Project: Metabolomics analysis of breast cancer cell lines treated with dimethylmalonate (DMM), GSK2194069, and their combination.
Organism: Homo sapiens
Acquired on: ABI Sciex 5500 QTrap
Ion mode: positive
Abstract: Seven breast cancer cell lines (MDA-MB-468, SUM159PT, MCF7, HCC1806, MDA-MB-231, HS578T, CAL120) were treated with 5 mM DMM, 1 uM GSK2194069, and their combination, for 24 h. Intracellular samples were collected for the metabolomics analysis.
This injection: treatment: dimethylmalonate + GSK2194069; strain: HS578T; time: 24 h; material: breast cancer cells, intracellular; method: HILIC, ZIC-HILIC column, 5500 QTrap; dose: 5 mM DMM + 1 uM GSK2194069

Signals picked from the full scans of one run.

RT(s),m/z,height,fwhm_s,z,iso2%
263,69.070,1.4e6,14,-,-
264,86.096,1.9e6,19,-,-
382,90.055,7.5e5,14,-,-
413,122.027,8.4e4,27,-,-
416,76.039,4.7e5,13,-,-
501,60.080,5.6e2,5,-,-
615,60.080,1.6e5,17,-,-
675,60.080,3.2e3,4,-,-
